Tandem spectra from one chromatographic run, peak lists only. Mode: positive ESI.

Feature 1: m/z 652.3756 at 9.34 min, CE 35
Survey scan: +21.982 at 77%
|m/z|Int.|
|:---|:---|
|89.0592|321|
|127.0858|135|
|133.0852|189|
|177.1114|124|
|225.1227|183|
|282.1434|236|
|380.7829|129|
|479.8777|121|
|592.2217|138|
|612.7115|128|
|620.0614|115|
|652.3743|999|

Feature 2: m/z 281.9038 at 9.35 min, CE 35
|m/z|Int.|
|:---|:---|
|56.9484|303|
|60.9902|266|
|66.0710|357|
|90.9762|999|

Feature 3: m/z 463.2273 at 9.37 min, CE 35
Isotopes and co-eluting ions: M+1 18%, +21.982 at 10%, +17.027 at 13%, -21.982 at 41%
|m/z|Int.|
|:---|:---|
|93.0923|49|
|120.0340|44|
|120.0803|54|
|171.0759|56|
|184.0976|44|
|209.1969|49|
|240.7644|50|
|282.3438|45|
|376.1957|110|
|443.1602|57|
|446.4538|54|
|463.2268|999|

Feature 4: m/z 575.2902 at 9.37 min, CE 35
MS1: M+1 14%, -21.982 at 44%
|m/z|Int.|
|:---|:---|
|95.9221|29|
|101.1099|25|
|138.9378|28|
|166.2005|24|
|191.1938|28|
|229.9965|28|
|257.1410|27|
|277.1463|26|
|291.1404|34|
|343.6777|31|
|348.1625|36|
|348.9593|28|
|406.7848|26|
|418.1744|28|
|516.2527|81|
|543.8679|33|
|567.2556|28|
|569.7869|25|
|575.2896|999|

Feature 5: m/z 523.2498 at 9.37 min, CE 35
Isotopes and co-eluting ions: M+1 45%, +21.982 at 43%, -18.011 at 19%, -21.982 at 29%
|m/z|Int.|
|:---|:---|
|70.0648|817|
|82.9417|253|
|89.0591|372|
|98.0596|375|
|131.0804|352|
|143.0211|363|
|211.1073|776|
|228.1338|999|
|239.1019|864|
|296.1234|785|
|451.8202|289|
|482.0238|280|

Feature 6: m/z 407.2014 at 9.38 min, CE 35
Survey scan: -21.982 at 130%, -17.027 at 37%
|m/z|Int.|
|:---|:---|
|64.0885|101|
|237.0952|111|
|344.4248|117|
|384.9049|148|
|407.2009|999|

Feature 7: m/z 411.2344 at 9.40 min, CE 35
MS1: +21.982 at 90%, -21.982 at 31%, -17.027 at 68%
|m/z|Int.|
|:---|:---|
|66.0713|420|
|70.0646|999|
|82.1027|392|
|127.0861|535|
|135.9859|390|
|140.0493|426|
|154.8265|385|
|160.0612|435|
|200.2578|454|
|226.1169|507|
|351.4308|494|
|411.2324|508|

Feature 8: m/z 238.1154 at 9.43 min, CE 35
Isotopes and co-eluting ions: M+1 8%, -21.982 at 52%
|m/z|Int.|
|:---|:---|
|59.9527|92|
|94.1127|114|
|128.9243|116|
|162.2100|106|
|206.0458|99|
|214.1652|97|
|238.1153|999|

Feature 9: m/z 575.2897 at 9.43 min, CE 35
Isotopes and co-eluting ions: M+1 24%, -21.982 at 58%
|m/z|Int.|
|:---|:---|
|127.1219|20|
|156.8852|19|
|219.8433|20|
|282.7869|21|
|311.2808|20|
|322.1478|54|
|342.9021|20|
|453.7561|20|
|473.2476|64|
|575.2894|999|

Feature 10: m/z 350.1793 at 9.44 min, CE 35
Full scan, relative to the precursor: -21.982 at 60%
|m/z|Int.|
|:---|:---|
|90.9760|217|
|147.0568|29|
|151.0954|51|
|205.0576|103|
|249.8616|28|
|251.1098|65|
|327.1873|27|
|332.1683|28|
|350.1787|999|

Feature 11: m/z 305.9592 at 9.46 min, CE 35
|m/z|Int.|
|:---|:---|
|148.9551|226|
|155.1275|266|
|169.9850|339|
|171.1368|519|
|205.1195|256|
|219.1735|999|

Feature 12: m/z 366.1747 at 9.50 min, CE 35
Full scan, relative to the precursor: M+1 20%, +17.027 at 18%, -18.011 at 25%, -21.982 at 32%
|m/z|Int.|
|:---|:---|
|82.9267|42|
|144.9962|44|
|222.1203|99|
|261.2026|45|
|301.1272|83|
|336.1626|105|
|348.1635|90|
|366.1745|999|

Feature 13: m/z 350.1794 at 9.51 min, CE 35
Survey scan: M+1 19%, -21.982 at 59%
|m/z|Int.|
|:---|:---|
|67.9622|97|
|75.8962|96|
|80.8812|83|
|90.9761|710|
|148.0222|95|
|223.2821|91|
|276.0409|85|
|281.9030|165|
|347.6899|89|
|350.1794|999|

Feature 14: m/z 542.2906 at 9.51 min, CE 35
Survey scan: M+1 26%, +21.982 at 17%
|m/z|Int.|
|:---|:---|
|79.9157|84|
|169.1330|263|
|254.1490|161|
|325.1868|149|
|404.4561|98|
|542.2900|999|

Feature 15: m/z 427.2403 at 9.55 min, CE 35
|m/z|Int.|
|:---|:---|
|67.0481|85|
|70.0648|324|
|81.9396|81|
|98.0593|92|
|152.0811|158|
|170.8269|86|
|282.1549|122|
|322.1497|123|
|427.2404|999|

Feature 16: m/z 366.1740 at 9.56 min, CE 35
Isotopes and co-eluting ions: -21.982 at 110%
|m/z|Int.|
|:---|:---|
|80.0085|191|
|175.1237|230|
|252.2251|200|
|282.8129|205|
|366.1749|999|

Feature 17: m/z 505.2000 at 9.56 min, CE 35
|m/z|Int.|
|:---|:---|
|74.9664|157|
|89.0593|310|
|101.0701|144|
|144.1491|148|
|148.9785|164|
|158.8110|162|
|294.3148|153|
|320.3875|180|
|349.1662|249|
|351.0952|178|
|405.1839|193|
|406.1894|357|
|428.8932|162|
|493.2349|196|
|505.2019|999|

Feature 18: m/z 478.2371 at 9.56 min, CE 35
|m/z|Int.|
|:---|:---|
|69.8999|190|
|110.9394|207|
|117.1440|241|
|165.9996|196|
|220.2336|245|
|276.2106|215|
|393.0941|219|
|478.2390|999|

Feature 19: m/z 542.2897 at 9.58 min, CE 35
|m/z|Int.|
|:---|:---|
|74.0638|117|
|80.9963|151|
|111.9190|153|
|184.0161|133|
|239.2280|131|
|338.1082|162|
|402.2937|136|
|542.2877|999|

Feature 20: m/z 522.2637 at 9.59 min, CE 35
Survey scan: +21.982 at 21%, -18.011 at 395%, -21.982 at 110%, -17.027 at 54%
|m/z|Int.|
|:---|:---|
|202.0513|69|
|209.1101|70|
|357.8431|113|
|402.7755|68|
|408.3196|80|
|522.2639|999|

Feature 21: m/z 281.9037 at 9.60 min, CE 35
|m/z|Int.|
|:---|:---|
|65.3623|254|
|73.3202|281|
|82.8535|217|
|86.2245|288|
|90.9762|999|
|103.0706|213|
|108.7916|227|
|147.3319|222|
|147.3399|346|
|147.3497|505|
|147.3598|526|
|147.3690|314|
|147.3787|314|
|173.4573|275|
|173.4641|326|
|212.5413|221|
|221.6931|243|
|232.5498|225|

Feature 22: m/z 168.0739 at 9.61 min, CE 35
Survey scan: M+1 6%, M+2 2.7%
|m/z|Int.|
|:---|:---|
|50.9135|323|
|84.9594|544|
|109.9660|328|
|136.9187|324|
|168.0736|999|

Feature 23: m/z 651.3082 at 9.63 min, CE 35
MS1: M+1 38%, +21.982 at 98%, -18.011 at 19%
|m/z|Int.|
|:---|:---|
|89.0592|414|
|101.1349|460|
|123.0981|358|
|171.0755|386|
|181.0603|767|
|309.2626|398|
|453.2451|999|
|466.1909|869|
|502.4386|420|
|562.1358|479|
|563.2416|450|
|631.1663|464|

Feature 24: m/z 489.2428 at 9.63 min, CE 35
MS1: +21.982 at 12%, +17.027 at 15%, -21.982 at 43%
|m/z|Int.|
|:---|:---|
|70.0647|43|
|89.0591|48|
|109.8650|34|
|115.0860|94|
|122.9716|41|
|277.1260|58|
|285.1553|135|
|383.4081|36|
|442.0171|39|
|471.2309|46|
|489.2417|999|

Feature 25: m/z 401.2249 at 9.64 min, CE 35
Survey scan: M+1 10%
|m/z|Int.|
|:---|:---|
|70.0648|124|
|89.0592|80|
|112.0865|90|
|115.0861|72|
|157.1075|75|
|211.1178|70|
|228.0971|119|
|264.8833|57|
|330.7678|56|
|401.2252|999|

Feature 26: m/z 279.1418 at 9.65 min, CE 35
|m/z|Int.|
|:---|:---|
|57.0696|47|
|97.1121|49|
|99.0708|40|
|149.0226|341|
|173.0507|61|
|176.1108|48|
|183.0357|45|
|201.0455|158|
|219.0559|999|
|279.1417|884|

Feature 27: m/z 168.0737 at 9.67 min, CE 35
|m/z|Int.|
|:---|:---|
|55.1036|313|
|103.1868|358|
|122.1514|380|
|126.5636|352|
|138.1310|345|
|147.3289|299|
|147.3384|411|
|147.3496|422|
|147.3588|999|
|147.3680|715|
|147.3786|428|
|147.3871|274|
|168.0741|369|

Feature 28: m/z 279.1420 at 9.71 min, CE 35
|m/z|Int.|
|:---|:---|
|57.0695|53|
|70.9021|39|
|149.0225|282|
|167.0852|41|
|171.0367|42|
|173.0506|70|
|182.1315|42|
|195.0797|48|
|201.0454|148|
|219.0560|999|
|254.9234|43|
|279.1414|200|

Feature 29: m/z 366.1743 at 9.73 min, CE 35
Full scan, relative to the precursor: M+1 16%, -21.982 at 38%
|m/z|Int.|
|:---|:---|
|87.0687|27|
|143.9643|26|
|208.1049|35|
|243.9432|28|
|244.0403|30|
|265.1259|455|
|322.1469|159|
|340.3535|27|
|366.1741|999|

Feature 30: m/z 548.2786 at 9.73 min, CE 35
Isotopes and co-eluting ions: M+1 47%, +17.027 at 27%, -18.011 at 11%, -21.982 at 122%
|m/z|Int.|
|:---|:---|
|89.0592|40|
|97.8902|23|
|120.1228|21|
|122.0882|21|
|220.1455|24|
|222.0507|22|
|233.0368|21|
|236.1366|26|
|248.9672|23|
|307.1365|83|
|378.1752|31|
|406.2043|52|
|548.2783|999|

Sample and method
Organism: Homo sapiens
MS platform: Obitrap ID-X Tribrid
Clinical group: deceased body donor
Material: tibial bone
Decomposition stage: Skeletonised
Method: HILIC, positive ESI, metabolomics
Time: 834 days post-mortem
Study: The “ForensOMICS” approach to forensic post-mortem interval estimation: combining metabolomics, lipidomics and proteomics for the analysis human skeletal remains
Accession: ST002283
